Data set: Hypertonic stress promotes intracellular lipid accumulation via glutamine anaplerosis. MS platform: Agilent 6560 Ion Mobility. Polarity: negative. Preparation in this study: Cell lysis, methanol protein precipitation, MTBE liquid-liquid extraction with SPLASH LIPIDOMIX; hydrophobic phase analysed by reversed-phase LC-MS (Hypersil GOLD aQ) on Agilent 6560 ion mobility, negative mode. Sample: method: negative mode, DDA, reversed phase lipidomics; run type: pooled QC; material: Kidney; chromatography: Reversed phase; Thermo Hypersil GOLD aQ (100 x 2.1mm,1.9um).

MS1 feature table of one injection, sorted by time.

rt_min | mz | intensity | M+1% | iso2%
22.06 | 469.0225 | 4.0e3 | - | -
22.06 | 403.0100 | 3.9e3 | - | -
22.06 | 230.9879 | 3.6e3 | - | -
22.06 | 349.0031 | 3.5e3 | - | -
22.06 | 425.0120 | 3.5e3 | - | -
22.06 | 931.0578 | 3.4e3 | - | -
22.08 | 537.0224 | 4.6e3 | - | -
22.08 | 505.0166 | 4.6e3 | - | -
22.08 | 331.0060 | 4.2e3 | - | -
22.08 | 254.9878 | 4.1e3 | - | -
22.08 | 441.0115 | 4.0e3 | - | -
22.08 | 325.0020 | 4.0e3 | - | -
22.08 | 361.0080 | 3.9e3 | - | -
22.08 | 681.0356 | 3.7e3 | - | -
22.08 | 273.0139 | 3.6e3 | - | -
22.09 | 383.0147 | 3.9e3 | - | -
22.09 | 501.0191 | 3.9e3 | - | -
22.09 | 244.9983 | 3.8e3 | - | -
22.09 | 679.0359 | 3.6e3 | - | -
22.09 | 817.0498 | 3.6e3 | - | -
22.11 | 357.0040 | 5.4e3 | - | -
22.11 | 471.0130 | 4.5e3 | - | -
22.11 | 431.0137 | 4.5e3 | - | -
22.11 | 601.0289 | 4.3e3 | - | -
22.11 | 283.0015 | 4.3e3 | - | -
22.11 | 701.0407 | 4.1e3 | - | -
22.11 | 555.0215 | 4.1e3 | - | -
22.11 | 675.0398 | 4.0e3 | - | -
22.11 | 869.0511 | 3.6e3 | - | -
22.11 | 315.0069 | 3.6e3 | - | -
22.11 | 841.0542 | 3.4e3 | - | -
22.11 | 222.9998 | 3.4e3 | - | -
22.11 | 573.0301 | 3.4e3 | - | -
22.12 | 643.0363 | 4.9e3 | - | -
22.12 | 581.0165 | 3.5e3 | - | -
22.12 | 589.0342 | 3.4e3 | - | -
22.12 | 907.0639 | 3.4e3 | - | -
22.12 | 625.0268 | 3.4e3 | - | -
22.14 | 613.0292 | 4.3e3 | - | -
22.14 | 789.0466 | 4.2e3 | - | -
22.14 | 565.0261 | 4.0e3 | - | -
22.14 | 224.9983 | 3.9e3 | - | -
22.14 | 633.0348 | 3.6e3 | - | -
22.14 | 733.0419 | 3.3e3 | - | -
22.15 | 445.0154 | 4.8e3 | - | -
22.15 | 289.0079 | 4.7e3 | - | -
22.15 | 527.0247 | 4.3e3 | - | -
22.15 | 499.0203 | 4.2e3 | - | -
22.15 | 342.9978 | 3.7e3 | - | -
22.15 | 819.0481 | 3.5e3 | - | -
22.15 | 349.0084 | 3.5e3 | - | -
22.15 | 461.0191 | 3.4e3 | - | -
22.17 | 286.9960 | 5.2e3 | - | -
22.17 | 661.0316 | 4.0e3 | - | -
22.17 | 585.0284 | 4.0e3 | - | -
22.17 | 413.0124 | 3.8e3 | - | -
22.17 | 415.0135 | 3.8e3 | - | -
22.17 | 541.0247 | 3.8e3 | - | -
22.17 | 657.0396 | 3.7e3 | - | -
22.17 | 333.0131 | 3.6e3 | - | -
22.17 | 379.0071 | 3.5e3 | - | -
22.17 | 553.0243 | 3.5e3 | - | -
22.17 | 761.0433 | 3.4e3 | - | -
22.17 | 212.9969 | 3.3e3 | - | -
22.18 | 715.0386 | 3.8e3 | - | -
22.18 | 787.0447 | 3.6e3 | - | -
22.18 | 781.0455 | 3.6e3 | - | -
22.20 | 395.0127 | 4.3e3 | - | -
22.20 | 387.0181 | 4.2e3 | - | -
22.20 | 529.0275 | 4.2e3 | - | -
22.20 | 623.0323 | 4.0e3 | - | -
22.20 | 753.0448 | 3.9e3 | - | -
22.20 | 419.0134 | 3.9e3 | - | -
22.20 | 575.0296 | 3.8e3 | - | -
22.20 | 329.0043 | 3.6e3 | - | -
22.20 | 229.1443 | 3.5e3 | - | -
22.21 | 531.0223 | 4.5e3 | - | -
22.21 | 433.0172 | 4.1e3 | - | -
22.21 | 415.0154 | 4.0e3 | - | -
22.21 | 397.0143 | 4.0e3 | - | -
22.21 | 209.0034 | 3.8e3 | - | -
22.21 | 879.0559 | 3.6e3 | - | -
22.21 | 631.0323 | 3.6e3 | - | -
22.21 | 427.0170 | 3.6e3 | - | -
22.21 | 273.0078 | 3.5e3 | - | -
22.21 | 577.0349 | 3.4e3 | - | -
22.23 | 469.0178 | 4.4e3 | - | -
22.23 | 385.0093 | 4.4e3 | - | -
22.23 | 639.0338 | 4.0e3 | - | -
22.23 | 517.0206 | 3.8e3 | - | -
22.23 | 577.0254 | 3.7e3 | - | -
22.23 | 321.0081 | 3.7e3 | - | -
22.23 | 913.0592 | 3.5e3 | - | -
22.23 | 923.0559 | 3.4e3 | - | -
22.23 | 795.0463 | 3.3e3 | - | -
22.24 | 421.1881 | 5.2e3 | - | -
22.24 | 493.0229 | 3.9e3 | - | -
22.24 | 833.0501 | 3.5e3 | - | -
22.24 | 811.0516 | 3.5e3 | - | -
22.24 | 293.0009 | 3.4e3 | - | -
22.24 | 677.0324 | 3.3e3 | - | -
22.26 | 319.0024 | 5.7e3 | - | -
22.26 | 242.9893 | 4.8e3 | - | -
22.26 | 547.0232 | 4.4e3 | - | -
22.26 | 246.9998 | 4.1e3 | - | -
22.26 | 509.0224 | 3.8e3 | - | -
22.26 | 619.0280 | 3.8e3 | - | -
22.26 | 489.0185 | 3.5e3 | - | -
22.26 | 699.0422 | 3.4e3 | - | -
22.28 | 363.0102 | 4.3e3 | - | -
22.28 | 313.0067 | 4.2e3 | - | -
22.28 | 451.0053 | 4.1e3 | - | -
22.28 | 289.0071 | 4.1e3 | - | -
22.28 | 803.0472 | 4.0e3 | - | -
22.28 | 243.1601 | 3.9e3 | - | -
22.28 | 749.0442 | 3.8e3 | - | -
22.28 | 653.0405 | 3.6e3 | - | -
22.28 | 429.0116 | 3.4e3 | - | -
22.28 | 185.0279 | 3.3e3 | - | -
22.29 | 561.0292 | 4.1e3 | - | -
22.29 | 725.0385 | 4.1e3 | - | -
22.29 | 785.0458 | 4.0e3 | - | -
22.29 | 705.0373 | 3.9e3 | - | -
22.29 | 298.9946 | 3.9e3 | - | -
22.29 | 767.0445 | 3.8e3 | - | -
22.29 | 799.0479 | 3.6e3 | - | -
22.29 | 843.0516 | 3.6e3 | - | -
22.29 | 557.0252 | 3.5e3 | - | -
22.29 | 807.0475 | 3.4e3 | - | -
22.29 | 907.0502 | 3.4e3 | - | -
22.31 | 757.0450 | 4.0e3 | - | -
22.31 | 409.0074 | 3.7e3 | - | -
22.31 | 403.0120 | 3.6e3 | - | -
22.31 | 813.0468 | 3.4e3 | - | -
22.33 | 373.0102 | 6.7e3 | - | -
22.33 | 401.0094 | 5.2e3 | - | -
22.33 | 257.0034 | 4.0e3 | - | -
22.33 | 539.0241 | 3.9e3 | - | -
22.33 | 553.0216 | 3.4e3 | - | -
22.34 | 443.0116 | 4.4e3 | - | -
22.34 | 389.0068 | 4.3e3 | - | -
22.34 | 771.0423 | 4.3e3 | - | -
22.34 | 847.0512 | 3.8e3 | - | -
22.34 | 697.0372 | 3.7e3 | - | -
22.34 | 717.0430 | 3.6e3 | - | -
22.34 | 549.0210 | 3.4e3 | - | -
22.34 | 254.9951 | 3.4e3 | - | -
22.36 | 391.0050 | 5.4e3 | - | -
22.36 | 419.0064 | 3.8e3 | - | -
22.36 | 463.0188 | 3.7e3 | - | -
22.36 | 331.0046 | 3.6e3 | - | -
22.36 | 635.0406 | 3.3e3 | - | -
22.37 | 433.0104 | 5.2e3 | - | -
22.37 | 579.0255 | 4.3e3 | - | -
22.37 | 497.0223 | 4.2e3 | - | -
22.37 | 661.0343 | 4.1e3 | - | -
22.37 | 493.0161 | 3.8e3 | - | -
22.37 | 337.0113 | 3.7e3 | - | -
22.37 | 429.0177 | 3.6e3 | - | -
22.37 | 747.0401 | 3.6e3 | - | -
22.37 | 669.0354 | 3.5e3 | - | -
22.37 | 649.0298 | 3.5e3 | - | -
22.37 | 681.0384 | 3.4e3 | - | -
22.39 | 723.0396 | 4.1e3 | - | -
22.39 | 641.0312 | 4.0e3 | - | -
22.39 | 333.0079 | 3.8e3 | - | -
22.39 | 326.9968 | 3.7e3 | - | -
22.39 | 701.0385 | 3.4e3 | - | -
22.39 | 595.0269 | 3.4e3 | - | -
22.39 | 671.0406 | 3.4e3 | - | -
22.39 | 655.0263 | 3.3e3 | - | -
22.41 | 323.0103 | 6.1e3 | - | -
22.41 | 453.0126 | 4.2e3 | - | -
22.41 | 719.0414 | 4.0e3 | - | -
22.41 | 511.0231 | 3.9e3 | - | -
22.41 | 625.0350 | 3.8e3 | - | -
22.41 | 679.0375 | 3.7e3 | - | -
22.41 | 681.0269 | 3.7e3 | - | -
22.42 | 331.0002 | 4.1e3 | - | -
22.42 | 449.0197 | 3.8e3 | - | -
22.42 | 675.0364 | 3.8e3 | - | -
22.42 | 284.9975 | 3.7e3 | - | -
22.42 | 375.0052 | 3.7e3 | - | -
22.42 | 607.0295 | 3.7e3 | - | -
22.42 | 529.0196 | 3.6e3 | - | -
22.42 | 691.0360 | 3.6e3 | - | -
22.42 | 495.0211 | 3.5e3 | - | -
22.42 | 717.0327 | 3.4e3 | - | -
22.42 | 875.0522 | 3.4e3 | - | -
22.44 | 241.0088 | 3.8e3 | - | -
22.44 | 567.0281 | 3.8e3 | - | -
22.44 | 659.0340 | 3.8e3 | - | -
22.44 | 427.0141 | 3.6e3 | - | -
22.44 | 419.0163 | 3.6e3 | - | -
22.44 | 817.0534 | 3.6e3 | - | -
22.44 | 543.0279 | 3.5e3 | - | -
22.44 | 731.0395 | 3.4e3 | - | -
22.44 | 250.9942 | 3.4e3 | - | -
22.45 | 433.0154 | 4.8e3 | - | -
22.45 | 423.0109 | 4.6e3 | - | -
22.45 | 483.0193 | 4.2e3 | - | -
22.45 | 535.0240 | 4.1e3 | - | -
22.45 | 651.0322 | 4.0e3 | - | -
22.45 | 645.0323 | 4.0e3 | - | -
22.45 | 551.0263 | 3.7e3 | - | -
22.45 | 783.0455 | 3.7e3 | - | -
22.45 | 573.0275 | 3.7e3 | - | -
22.45 | 541.0289 | 3.6e3 | - | -
22.45 | 457.0171 | 3.6e3 | - | -
22.45 | 795.0464 | 3.4e3 | - | -
22.47 | 291.0065 | 6.2e3 | - | -
22.47 | 242.9880 | 4.5e3 | - | -
22.47 | 274.9969 | 4.4e3 | - | -
22.47 | 569.0210 | 3.8e3 | - | -
22.47 | 571.0281 | 3.7e3 | - | -
22.47 | 395.0074 | 3.7e3 | - | -
22.47 | 439.0145 | 3.6e3 | - | -
22.47 | 793.0389 | 3.6e3 | - | -
22.47 | 337.0279 | 3.4e3 | - | -
22.47 | 657.0329 | 3.3e3 | - | -
22.48 | 721.0416 | 4.1e3 | - | -
22.48 | 469.0219 | 3.9e3 | - | -
22.48 | 367.0101 | 3.9e3 | - | -
22.48 | 547.0315 | 3.9e3 | - | -
22.48 | 617.0320 | 3.8e3 | - | -
22.48 | 403.0157 | 3.7e3 | - | -
22.48 | 292.9984 | 3.4e3 | - | -
22.48 | 711.0399 | 3.4e3 | - | -
22.50 | 276.9941 | 6.1e3 | - | -
22.50 | 301.0062 | 5.0e3 | - | -
22.50 | 296.9994 | 4.0e3 | - | -
22.50 | 683.0362 | 3.9e3 | - | -
22.50 | 655.0362 | 3.8e3 | - | -
22.50 | 589.0270 | 3.7e3 | - | -
22.50 | 304.9967 | 3.5e3 | - | -
22.50 | 639.0360 | 3.5e3 | - | -
22.50 | 605.0318 | 3.5e3 | - | -
22.50 | 479.0188 | 3.5e3 | - | -
22.51 | 311.1690 | 4.9e3 | - | -
22.51 | 236.9970 | 4.9e3 | - | -
22.51 | 447.0172 | 4.2e3 | - | -
22.51 | 593.0308 | 3.8e3 | - | -
22.51 | 709.0363 | 3.7e3 | - | -
22.51 | 637.0301 | 3.6e3 | - | -
22.51 | 379.0101 | 3.6e3 | - | -
22.51 | 597.0292 | 3.4e3 | - | -
22.51 | 849.0518 | 3.4e3 | - | -
22.51 | 607.0373 | 3.4e3 | - | -
22.53 | 467.0168 | 4.7e3 | - | -
22.53 | 385.0127 | 4.5e3 | - | -
22.53 | 381.0073 | 4.1e3 | - | -
22.53 | 431.0148 | 4.0e3 | - | -
22.53 | 595.0273 | 3.8e3 | - | -
22.53 | 829.0502 | 3.5e3 | - | -
22.53 | 833.0513 | 3.4e3 | - | -
22.53 | 627.0308 | 3.3e3 | - | -
22.55 | 465.0183 | 4.9e3 | - | -
22.55 | 599.0236 | 4.1e3 | - | -
22.55 | 415.0188 | 3.9e3 | - | -
22.55 | 273.0151 | 3.8e3 | - | -
22.55 | 317.0049 | 3.8e3 | - | -
22.55 | 377.0102 | 3.8e3 | - | -
22.55 | 587.0275 | 3.7e3 | - | -
22.55 | 523.0178 | 3.7e3 | - | -
22.55 | 633.0334 | 3.7e3 | - | -
22.55 | 613.0315 | 3.7e3 | - | -
22.55 | 815.0498 | 3.4e3 | - | -
22.56 | 353.0061 | 4.0e3 | - | -
22.56 | 244.9989 | 3.9e3 | - | -
22.56 | 335.0032 | 3.9e3 | - | -
22.56 | 281.0010 | 3.8e3 | - | -
22.56 | 533.0240 | 3.7e3 | - | -
22.56 | 463.0130 | 3.7e3 | - | -
22.56 | 723.0435 | 3.5e3 | - | -
22.56 | 673.0375 | 3.4e3 | - | -
22.58 | 269.0022 | 4.3e3 | - | -
22.58 | 397.0108 | 3.9e3 | - | -
22.58 | 336.9983 | 3.8e3 | - | -
22.58 | 513.0203 | 3.7e3 | - | -
22.58 | 541.0244 | 3.5e3 | - | -
22.58 | 653.0347 | 3.4e3 | - | -
22.59 | 399.0095 | 4.6e3 | - | -
22.59 | 547.0236 | 4.5e3 | - | -
22.59 | 415.0129 | 4.3e3 | - | -
22.59 | 485.0165 | 4.0e3 | - | -
22.59 | 611.0271 | 3.9e3 | - | -
22.59 | 605.0285 | 3.7e3 | - | -
22.59 | 325.0059 | 3.7e3 | - | -
22.59 | 475.0213 | 3.4e3 | - | -
22.61 | 629.0324 | 3.8e3 | - | -
22.61 | 421.0090 | 3.6e3 | - | -
22.61 | 266.9877 | 3.4e3 | - | -
22.62 | 461.0210 | 3.8e3 | - | -
22.62 | 387.0115 | 3.8e3 | - | -
22.62 | 695.0370 | 3.7e3 | - | -
22.62 | 581.0311 | 3.3e3 | - | -
22.64 | 351.0084 | 4.3e3 | - | -
22.64 | 609.0346 | 3.9e3 | - | -
22.64 | 563.0251 | 3.4e3 | - | -
22.65 | 445.0170 | 3.8e3 | - | -
22.65 | 361.0069 | 3.4e3 | - | -
22.67 | 423.0140 | 4.1e3 | - | -
22.67 | 363.0100 | 3.8e3 | - | -
22.70 | 301.0107 | 4.0e3 | - | -
22.72 | 455.0167 | 3.7e3 | - | -
22.72 | 357.0027 | 3.4e3 | - | -
22.77 | 165.0191 | 3.6e3 | - | -
22.82 | 870.6233 | 6.3e3 | - | -
22.82 | 774.5545 | 4.0e3 | - | -
22.84 | 812.5427 | 4.8e3 | - | -
22.85 | 842.5912 | 9.7e3 | 49 | -
22.85 | 786.5293 | 8.6e3 | 52 | -
22.85 | 802.5613 | 7.4e3 | 43 | -
22.87 | 666.5098 | 1.0e4 | 48 | -
22.88 | 871.6280 | 3.4e3 | - | -
22.90 | 231.0874 | 7.5e3 | - | -
22.90 | 814.5604 | 6.5e3 | 51 | -
22.95 | 259.1185 | 4.3e3 | - | -
22.97 | 145.0504 | 4.0e3 | - | -
23.00 | 215.0924 | 4.2e3 | - | -
23.02 | 596.5259 | 8.5e3 | 59 | 14
23.09 | 506.3330 | 7.6e3 | - | -
23.15 | 146.9648 | 3.7e3 | - | -
23.34 | 130.9659 | 9.2e3 | - | -
23.37 | 174.9556 | 9.0e3 | - | -
23.52 | 136.9833 | 3.9e3 | - | -
23.60 | 180.9732 | 6.7e3 | - | -
23.64 | 206.9724 | 4.9e3 | - | -
25.87 | 206.9726 | 3.5e3 | - | -
27.34 | 180.9886 | 4.0e3 | - | -
27.54 | 192.9901 | 4.1e3 | - | -
27.64 | 276.9932 | 3.4e3 | - | -
27.65 | 291.0071 | 3.5e3 | - | -
27.68 | 308.9990 | 4.1e3 | - | -
27.84 | 291.0062 | 3.4e3 | - | -
27.87 | 421.1869 | 6.0e3 | 29 | -
27.91 | 224.9965 | 3.4e3 | - | -
28.23 | 242.9880 | 3.7e3 | - | -
28.48 | 215.1287 | 3.6e3 | - | -
28.48 | 254.9868 | 3.4e3 | - | -
28.57 | 274.9946 | 3.7e3 | - | -
28.64 | 423.0084 | 4.3e3 | - | -
28.74 | 405.0159 | 4.2e3 | - | -
28.84 | 383.0123 | 3.6e3 | - | -
28.86 | 358.9989 | 3.5e3 | - | -
28.86 | 319.0009 | 3.4e3 | - | -
28.87 | 401.0068 | 3.3e3 | - | -
28.89 | 339.0053 | 4.0e3 | - | -
29.04 | 229.1442 | 4.4e3 | - | -
29.14 | 473.0068 | 3.3e3 | - | -
29.21 | 381.0081 | 3.4e3 | - | -
29.23 | 395.0114 | 3.5e3 | - | -
29.31 | 383.0084 | 3.6e3 | - | -
29.38 | 356.9990 | 4.0e3 | - | -
29.54 | 405.0121 | 3.8e3 | - | -
29.58 | 243.1600 | 5.5e3 | - | -
29.64 | 529.0258 | 3.6e3 | - | -
